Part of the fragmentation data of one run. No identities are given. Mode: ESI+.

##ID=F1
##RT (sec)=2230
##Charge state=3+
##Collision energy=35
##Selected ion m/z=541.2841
Peak;m/z;INTENSITY
1;456.2409;0.03
2;474.8148;0.02
3;481.9818;0.01
4;483.8083;0.02
5;491.3211;0.16
6;491.9474;0.01
7;497.7153;0.06
8;498.3292;0.02
9;509.7216;0.14
10;525.6703;0.08
11;529.2065;0.01
12;582.6056;0.03
13;583.2271;0.01
14;626.2341;0.02
15;627.4474;0.02
16;679.9875;0.07
17;736.2866;1.00
18;736.8936;0.67
19;808.5680;0.01
20;1221.3882;0.01

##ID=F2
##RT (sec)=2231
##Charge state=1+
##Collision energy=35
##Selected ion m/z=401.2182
Peak;m/z;INTENSITY
1;127.0501;0.95
2;136.8571;0.10
3;151.0039;0.20
4;197.1593;0.25
5;201.2318;0.15
6;211.0356;0.48
7;214.9652;0.09
8;240.0689;0.23
9;251.2146;0.12
10;252.2884;0.23
11;257.1019;0.16
12;281.2271;0.71
13;285.2343;0.15
14;299.1016;0.57
15;311.2743;0.34
16;313.2092;0.95
17;317.1709;1.00
18;318.1972;0.24
19;323.3733;0.25
20;325.2663;0.24
21;329.1612;0.11
22;330.2914;0.07
23;336.3030;0.07
24;343.9479;0.08
25;355.3441;0.06
26;356.2549;0.35
27;357.4068;0.62
28;369.2329;0.13
29;379.2269;0.13
30;380.2144;0.05
31;383.2375;0.75
32;392.1776;0.38

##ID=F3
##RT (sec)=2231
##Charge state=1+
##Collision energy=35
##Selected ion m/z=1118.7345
Peak;m/z;INTENSITY
1;383.1615;0.06
2;397.7062;0.07
3;609.7794;0.04
4;666.1447;0.09
5;681.4548;0.69
6;788.4722;0.05
7;818.5963;0.16
8;956.5962;0.35
9;1074.7532;0.10
10;1099.2522;0.12
11;1101.5533;0.47
12;1103.1112;1.00
13;1105.1622;0.40

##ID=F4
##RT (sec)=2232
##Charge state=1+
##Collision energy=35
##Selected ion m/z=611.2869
Peak;m/z;INTENSITY
1;174.2053;0.02
2;176.1991;0.01
3;192.2473;0.02
4;195.0311;0.12
5;196.1033;0.08
6;197.2196;0.05
7;236.2857;0.06
8;238.2781;0.02
9;303.3016;0.02
10;317.3006;0.02
11;336.3085;0.02
12;338.3918;0.02
13;349.3273;0.02
14;365.1219;0.04
15;366.2170;0.08
16;367.3125;0.07
17;368.3116;0.05
18;369.2823;0.10
19;370.3616;0.10
20;381.3088;0.01
21;397.2472;0.32
22;398.2520;0.58
23;399.2648;0.88
24;436.1964;0.05
25;437.1729;0.08
26;438.1814;0.13
27;448.2180;0.16
28;449.2433;0.54
29;450.2415;1.00
30;562.3224;0.02
31;577.2158;0.03
32;578.4115;0.05
33;579.2451;0.40
34;582.2907;0.02
35;593.1646;0.05
36;594.2833;0.07

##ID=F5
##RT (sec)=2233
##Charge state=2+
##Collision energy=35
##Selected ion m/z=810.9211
Peak;m/z;INTENSITY
1;308.2221;0.03
2;421.3288;0.01
3;439.1566;0.01
4;456.2281;0.02
5;538.4537;0.02
6;609.3610;0.01
7;626.3505;0.02
8;666.0379;0.13
9;671.2632;0.01
10;680.0244;0.52
11;680.9957;0.06
12;691.0840;0.01
13;722.6089;0.14
14;723.5041;0.02
15;727.6985;0.05
16;728.4881;0.03
17;736.5079;1.00
18;737.3785;0.08
19;763.8580;0.01
20;779.8356;0.01
21;788.0325;0.16
22;788.9711;0.02
23;792.7651;0.04
24;793.5532;0.07
25;802.0086;0.02
26;994.3856;0.05
27;995.4084;0.02
28;1065.4797;0.07
29;1066.4686;0.05
30;1164.4504;0.16
31;1165.4900;0.09
32;1166.6135;0.02
33;1221.5071;0.08
34;1222.4844;0.04
35;1223.6426;0.01
36;1358.5895;0.01

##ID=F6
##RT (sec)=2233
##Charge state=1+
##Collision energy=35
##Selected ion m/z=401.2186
Peak;m/z;INTENSITY
1;127.0516;0.62
2;129.1526;0.04
3;133.0551;0.03
4;151.0811;0.04
5;197.2024;0.15
6;201.0897;0.14
7;203.0482;0.05
8;210.9565;0.45
9;245.1104;0.04
10;257.1423;0.12
11;280.8846;0.09
12;285.2127;0.30
13;287.7059;0.02
14;299.1351;1.00
15;299.7696;0.05
16;313.2823;0.88
17;316.3151;0.06
18;317.1610;0.24
19;318.3030;0.02
20;319.7630;0.25
21;321.1134;0.12
22;322.9755;0.07
23;326.7347;0.29
24;344.2668;0.05
25;349.9783;0.08
26;351.2598;0.08
27;357.1736;0.07
28;358.4008;0.06
29;359.0061;0.06
30;365.4344;0.15
31;368.1980;0.02
32;379.2762;0.06
33;383.2305;0.29
34;385.1475;0.02
35;387.0883;0.08

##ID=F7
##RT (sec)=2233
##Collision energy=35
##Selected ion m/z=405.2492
Peak;m/z;INTENSITY
1;130.1528;0.06
2;155.1861;0.18
3;167.2142;0.11
4;176.0183;0.22
5;239.2162;0.20
6;269.2489;0.09
7;274.1635;0.08
8;277.7153;0.20
9;299.7927;0.18
10;302.9598;0.24
11;309.9736;0.42
12;312.7234;0.18
13;314.9158;0.31
14;321.1208;0.32
15;340.2667;0.59
16;347.2086;0.06
17;349.2938;0.14
18;363.9027;0.31
19;373.3495;0.37
20;377.1796;0.22
21;387.2159;0.09
22;388.2254;0.26
23;390.0523;0.55
24;392.4518;0.15
25;393.6666;0.21
26;396.1158;0.92
27;396.7202;1.00

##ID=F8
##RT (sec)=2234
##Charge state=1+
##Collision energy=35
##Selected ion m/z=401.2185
Peak;m/z;INTENSITY
1;127.0737;0.56
2;135.1251;0.05
3;174.1761;0.01
4;196.9244;0.67
5;215.0793;0.06
6;240.1978;0.10
7;247.3085;0.02
8;266.8465;0.03
9;272.1508;0.06
10;273.1523;0.08
11;274.2983;0.02
12;281.3164;0.03
13;283.1866;0.01
14;284.7444;0.04
15;297.3078;0.05
16;299.1315;1.00
17;305.8537;0.08
18;307.1182;0.02
19;311.3549;0.03
20;313.1811;0.38
21;317.1598;0.25
22;322.2174;0.04
23;325.2601;0.05
24;326.3751;0.01
25;341.2902;0.13
26;357.3002;0.14
27;359.1276;0.11
28;378.6999;0.10
29;382.0974;0.02
30;383.2137;0.05
31;386.1488;0.03
32;387.1925;0.05
33;390.0186;0.03
34;392.1758;0.12
35;393.8114;0.03

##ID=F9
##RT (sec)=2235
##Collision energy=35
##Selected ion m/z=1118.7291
Peak;m/z;INTENSITY
1;441.2509;0.13
2;449.3494;0.11
3;791.3445;0.07
4;795.0204;0.17
5;822.1593;0.19
6;837.1752;0.04
7;953.4011;0.20
8;956.4835;0.07
9;987.7852;0.29
10;989.5576;0.08
11;1082.3682;0.09
12;1095.9501;0.32
13;1099.4495;1.00
14;1100.2808;0.82

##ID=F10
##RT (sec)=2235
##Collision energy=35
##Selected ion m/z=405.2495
Peak;m/z;INTENSITY
1;131.1389;0.02
2;160.8908;0.07
3;211.2357;0.06
4;250.9618;0.04
5;253.1353;0.06
6;270.3390;0.11
7;287.8170;0.08
8;302.9915;0.10
9;315.2338;0.06
10;332.0029;0.12
11;340.8076;0.13
12;343.0764;0.13
13;349.1809;0.09
14;366.0406;0.13
15;367.2531;0.09
16;376.0719;0.05
17;378.0771;0.26
18;385.1737;0.08
19;387.2099;0.20
20;389.0829;0.17
21;396.2032;1.00
22;396.9073;0.81

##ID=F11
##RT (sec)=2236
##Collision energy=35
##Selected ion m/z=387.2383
Peak;m/z;INTENSITY
1;127.0716;0.41
2;131.0398;0.04
3;135.1476;0.01
4;137.1289;0.14
5;145.1855;0.01
6;153.1895;0.01
7;155.0679;0.25
8;173.1398;0.01
9;196.9958;0.29
10;210.9326;0.02
11;215.0817;0.68
12;239.1802;0.01
13;247.9070;0.01
14;267.1943;0.03
15;281.0035;0.11
16;283.3212;0.02
17;285.0950;0.09
18;294.8401;0.01
19;299.1028;0.81
20;317.2007;0.03
21;325.1654;0.02
22;331.4102;0.01
23;342.7594;0.02
24;369.2071;1.00
25;370.2805;0.01
26;378.2084;0.03

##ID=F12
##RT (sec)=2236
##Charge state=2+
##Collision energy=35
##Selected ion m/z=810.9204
Peak;m/z;INTENSITY
1;308.1671;0.02
2;439.2158;0.01
3;456.2189;0.02
4;538.2430;0.03
5;555.3576;0.02
6;626.3657;0.01
7;665.7667;0.08
8;666.5096;0.08
9;671.4279;0.01
10;680.0435;0.57
11;680.9661;0.05
12;722.3512;0.08
13;723.0095;0.08
14;727.5909;0.05
15;728.4427;0.03
16;736.5524;1.00
17;737.4026;0.11
18;763.7795;0.01
19;780.2171;0.02
20;787.8359;0.09
21;788.4971;0.11
22;792.6250;0.02
23;793.2929;0.06
24;794.0509;0.03
25;801.6597;0.03
26;994.4521;0.05
27;995.4968;0.02
28;1065.3677;0.07
29;1066.5093;0.04
30;1136.4932;0.01
31;1164.5140;0.18
32;1165.4929;0.10
33;1166.5623;0.02
34;1221.5586;0.07
35;1222.4768;0.04
36;1358.5806;0.01

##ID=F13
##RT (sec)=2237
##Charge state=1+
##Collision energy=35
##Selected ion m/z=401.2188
Peak;m/z;INTENSITY
1;127.0982;0.27
2;160.1020;0.07
3;183.2048;0.05
4;195.0404;0.03
5;197.0842;0.57
6;201.1494;0.21
7;211.0246;0.03
8;215.1759;0.03
9;229.2699;0.05
10;240.2118;0.09
11;267.1563;0.10
12;275.7020;0.04
13;285.1462;0.31
14;287.2408;0.09
15;295.1121;0.03
16;296.1423;0.11
17;298.9262;0.45
18;311.3767;0.10
19;313.1532;1.00
20;317.2994;0.43
21;318.0485;0.03
22;324.2148;0.04
23;329.1260;0.04
24;332.0673;0.03
25;339.7658;0.03
26;343.1986;0.34
27;345.3438;0.13
28;350.3304;0.38
29;357.0807;0.41
30;364.4416;0.04
31;367.8338;0.07
32;372.2277;0.12
33;382.6896;0.18
34;383.3299;0.30
35;386.0573;0.18
36;392.0676;0.11

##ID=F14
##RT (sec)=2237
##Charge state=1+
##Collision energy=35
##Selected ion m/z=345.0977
Peak;m/z;INTENSITY
1;330.0854;1.00
2;331.1138;0.09

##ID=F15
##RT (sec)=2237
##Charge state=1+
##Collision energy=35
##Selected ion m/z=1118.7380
Peak;m/z;INTENSITY
1;607.3906;0.13
2;636.2621;0.16
3;648.0289;0.25
4;951.1974;0.14
5;956.3473;0.05
6;971.4158;0.09
7;989.1812;0.28
8;1048.9166;0.18
9;1091.6169;0.66
10;1104.9561;1.00

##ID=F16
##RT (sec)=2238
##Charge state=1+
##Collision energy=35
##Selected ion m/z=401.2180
Peak;m/z;INTENSITY
1;127.0446;1.00
2;133.0679;0.04
3;155.1524;0.03
4;169.0187;0.02
5;197.0885;0.75
6;201.2028;0.11
7;210.9485;0.13
8;215.1989;0.08
9;224.9751;0.05
10;240.1278;0.02
11;251.0206;0.03
12;262.9991;0.03
13;266.8270;0.05
14;281.1422;0.07
15;285.1165;0.46
16;294.9562;0.05
17;299.1491;0.83
18;309.2769;0.02
19;311.2348;0.06
20;313.0895;1.00
21;316.9873;0.22
22;324.8822;0.05
23;326.3885;0.02
24;328.6543;0.08
25;331.1884;0.07
26;334.2778;0.02
27;345.1913;0.08
28;350.1171;0.27
29;350.7833;0.09
30;357.1818;0.25
31;358.2176;0.06
32;379.4433;0.02
33;383.1906;0.11
34;384.1282;0.02
35;386.0300;0.06
36;392.9085;0.02

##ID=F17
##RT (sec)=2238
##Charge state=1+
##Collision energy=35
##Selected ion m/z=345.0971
Peak;m/z;INTENSITY
1;330.1044;1.00
2;331.1964;0.09

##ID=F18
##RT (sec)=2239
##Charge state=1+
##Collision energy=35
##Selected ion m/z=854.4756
Peak;m/z;INTENSITY
1;265.1634;0.03
2;288.2116;0.05
3;350.0201;0.04
4;355.0641;0.06
5;422.8790;0.08
6;501.2233;0.05
7;537.9866;0.03
8;547.1144;0.02
9;548.8883;0.13
10;560.6981;0.08
11;587.2845;0.09
12;593.6310;0.03
13;650.5970;0.03
14;661.0666;0.05
15;687.3139;0.06
16;692.3583;1.00
17;697.1470;0.03
18;706.5569;0.42
19;713.8484;0.07
20;722.6498;0.07
21;747.9600;0.09
22;756.4546;0.06
23;773.4937;0.18
24;804.4323;0.20
25;811.2535;0.08
26;822.6760;0.05
27;826.6531;0.04
28;834.1625;0.06
29;836.4833;0.48
30;841.0047;0.16

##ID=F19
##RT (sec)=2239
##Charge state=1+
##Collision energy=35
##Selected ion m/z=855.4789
Peak;m/z;INTENSITY
1;265.0991;0.09
2;268.3356;0.03
3;344.1146;0.04
4;384.3544;0.12
5;393.2317;0.06
6;483.3481;0.18
7;496.8619;0.19
8;502.2049;0.09
9;513.3929;0.03
10;521.0919;0.13
11;523.3718;0.06
12;542.0489;0.07
13;543.3188;0.43
14;547.4297;0.08
15;593.4714;0.05
16;595.4457;0.38
17;599.4738;0.03
18;614.9151;0.23
19;646.5751;0.04
20;664.5277;0.06
21;665.4272;0.15
22;692.7740;0.07
23;693.5694;0.08
24;711.4639;0.17
25;729.4572;0.15
26;752.9441;0.03
27;781.3035;0.29
28;782.5132;0.05
29;814.0599;0.06
30;817.7426;0.07
31;818.8953;0.05
32;823.6188;1.00
33;837.4993;0.36
34;841.2003;0.04
35;844.5188;0.04

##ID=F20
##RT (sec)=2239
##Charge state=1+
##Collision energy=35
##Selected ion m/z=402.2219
Peak;m/z;INTENSITY
1;198.0637;0.20
2;210.9619;0.07
3;215.0649;0.04
4;216.1676;0.05
5;233.0995;0.05
6;244.1622;0.03
7;258.3148;0.15
8;285.0479;0.18
9;286.1558;0.47
10;290.2484;0.05
11;295.1035;0.04
12;299.9428;0.52
13;313.0371;0.07
14;314.2347;0.35
15;318.2058;0.07
16;324.8897;0.03
17;326.1853;0.09
18;327.9044;0.04
19;330.9985;0.12
20;332.3891;0.30
21;339.3651;0.03
22;343.0712;0.21
23;343.7440;0.27
24;346.2207;0.08
25;347.2560;0.05
26;350.9132;0.47
27;356.1470;0.14
28;357.7601;1.00
29;358.6903;0.20
30;360.2082;0.21
31;366.0186;0.05
32;384.3024;0.31
33;387.3308;0.20
34;388.2050;0.20
35;392.9906;0.40
36;393.9027;0.21

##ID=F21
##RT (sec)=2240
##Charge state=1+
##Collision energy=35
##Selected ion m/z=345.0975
Peak;m/z;INTENSITY
1;330.0993;1.00
2;331.1885;0.10

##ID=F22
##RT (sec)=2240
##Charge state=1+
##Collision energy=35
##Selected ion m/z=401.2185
Peak;m/z;INTENSITY
1;127.0691;0.29
2;131.1307;0.12
3;151.1544;0.07
4;197.0253;0.43
5;211.0748;0.15
6;225.0816;0.08
7;228.9099;0.04
8;271.0424;0.04
9;273.7318;0.02
10;285.2507;0.30
11;299.2053;0.50
12;307.0236;0.02
13;311.3711;0.03
14;313.1432;0.60
15;318.2753;0.04
16;323.1747;0.02
17;324.2304;0.07
18;325.3781;1.00
19;326.4027;0.07
20;327.1818;0.06
21;331.1525;0.15
22;332.3098;0.03
23;335.9570;0.03
24;345.2520;0.27
25;350.1272;0.14
26;350.8163;0.03
27;357.2641;0.60
28;358.4080;0.09
29;373.8891;0.02
30;376.2842;0.03
31;377.2961;0.10
32;383.2046;0.33
33;384.1850;0.06
34;385.4733;0.08
35;386.0893;0.04
36;392.7427;0.05

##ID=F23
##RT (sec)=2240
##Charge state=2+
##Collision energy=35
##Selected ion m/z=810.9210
Peak;m/z;INTENSITY
1;308.2811;0.05
2;439.3254;0.03
3;456.2337;0.04
4;538.3256;0.02
5;609.4360;0.02
6;666.0212;0.24
7;667.0513;0.04
8;671.4799;0.02
9;680.0474;0.84
10;680.8967;0.11
11;722.7234;0.23
12;727.7169;0.12
13;728.4948;0.04
14;736.3242;0.97
15;737.0016;1.00
16;764.0450;0.02
17;780.1796;0.03
18;788.1126;0.29
19;789.0031;0.09
20;793.2462;0.16
21;793.9985;0.04
22;801.5538;0.05
23;994.6191;0.07
24;995.4978;0.04
25;1065.4558;0.12
26;1066.5188;0.08
27;1067.5941;0.02
28;1136.6455;0.02
29;1164.5420;0.26
30;1165.5562;0.16
31;1166.5854;0.03
32;1181.4828;0.02
33;1221.4316;0.17
34;1222.5168;0.08
35;1358.6469;0.02
36;1359.4431;0.02

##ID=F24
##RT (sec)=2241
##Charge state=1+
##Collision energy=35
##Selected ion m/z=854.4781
Peak;m/z;INTENSITY
1;270.1725;0.11
2;330.3033;0.33
3;348.1207;0.44
4;362.0161;0.15
5;410.7612;0.54
6;530.4697;0.04
7;548.3648;0.39
8;549.4777;0.59
9;575.3661;0.11
10;583.3223;0.08
11;584.5956;0.31
12;650.5408;0.19
13;674.0013;0.22
14;692.0803;0.54
15;693.1860;0.06
16;695.2360;0.12
17;701.0318;0.18
18;716.3979;0.50
19;717.0402;0.16
20;717.7127;0.63
21;728.4824;0.56
22;791.3500;0.47
23;792.3134;0.06
24;817.0471;0.10
25;824.1084;0.57
26;836.7289;1.00
27;839.4397;0.10

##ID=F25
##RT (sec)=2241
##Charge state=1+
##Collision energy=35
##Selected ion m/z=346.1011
Peak;m/z;INTENSITY
1;330.2453;0.17
2;331.1425;1.00
3;332.1136;0.07

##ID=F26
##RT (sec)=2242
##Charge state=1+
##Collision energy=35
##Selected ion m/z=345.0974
Peak;m/z;INTENSITY
1;330.0988;1.00
2;331.2064;0.10

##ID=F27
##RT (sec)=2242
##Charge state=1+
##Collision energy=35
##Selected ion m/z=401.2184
Peak;m/z;INTENSITY
1;130.9958;0.03
2;153.1670;0.02
3;196.9972;0.11
4;210.9162;0.03
5;215.0180;0.02
6;223.1509;0.02
7;229.1091;0.03
8;238.8256;0.01
9;240.2239;0.02
10;242.9718;0.01
11;283.0902;0.01
12;285.3057;0.02
13;299.0934;0.20
14;304.3744;0.01
15;313.1864;0.26
16;316.9638;0.05
17;320.2477;0.04
18;325.3255;1.00
19;326.3065;0.03
20;327.0337;0.05
21;331.1805;0.14
22;341.2286;0.02
23;343.3381;0.09
24;345.0815;0.28
25;350.1848;0.15
26;350.8733;0.03
27;357.1443;0.43
28;358.0091;0.05
29;364.2267;0.03
30;368.8072;0.02
31;373.2603;0.02
32;376.8103;0.03
33;382.6956;0.04
34;383.3934;0.07
35;386.0608;0.11
36;392.2223;0.04

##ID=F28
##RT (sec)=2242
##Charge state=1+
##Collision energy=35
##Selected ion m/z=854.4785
Peak;m/z;INTENSITY
1;264.2641;0.07
2;291.3035;0.14
3;310.2581;0.31
4;314.0632;0.14
5;396.3627;0.34
6;411.2497;0.31
7;462.6934;0.20
8;502.4570;0.06
9;548.9709;1.00
10;611.2852;0.36
11;664.3807;0.06
12;671.4771;0.22
13;675.2307;0.22
14;686.7169;0.20
15;692.0397;0.19
16;752.4088;0.27
17;780.7694;0.30
18;794.3195;0.31
19;800.7328;0.66
20;804.9962;0.33
21;816.8230;0.46
22;817.4481;0.30
23;818.5151;0.15
24;825.5823;0.35
25;834.4597;0.33
26;836.3658;0.47
27;837.1094;0.55

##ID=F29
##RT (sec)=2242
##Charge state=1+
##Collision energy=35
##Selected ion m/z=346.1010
Peak;m/z;INTENSITY
1;330.1635;0.13
2;331.1552;1.00
3;332.1708;0.08

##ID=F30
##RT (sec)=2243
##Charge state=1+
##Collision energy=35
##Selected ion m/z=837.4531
Peak;m/z;INTENSITY
1;341.2764;0.36
2;342.1992;0.65
3;417.2524;0.45
4;485.4321;0.46
5;529.1492;0.16
6;560.1950;0.28
7;581.4122;0.32
8;604.9378;0.31
9;611.4630;0.58
10;629.7230;0.17
11;657.4230;0.76
12;672.5217;0.26
13;675.4628;0.21
14;680.4705;0.39
15;686.1312;0.23
16;688.9109;1.00
17;718.9394;0.28
18;725.9213;0.35
19;754.9222;0.92
20;790.8743;0.47
21;796.7711;0.64
22;801.1142;0.12
23;803.7676;0.22
24;810.6921;0.25
25;819.1445;0.58
26;819.9853;0.52

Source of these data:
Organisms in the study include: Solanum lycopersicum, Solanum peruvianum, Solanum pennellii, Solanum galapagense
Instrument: LTQ-FT (Thermo Fisher Scientific)
Sample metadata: cultivar: LA0716; organism: Solanum pennellii; tissue: fruit
Project: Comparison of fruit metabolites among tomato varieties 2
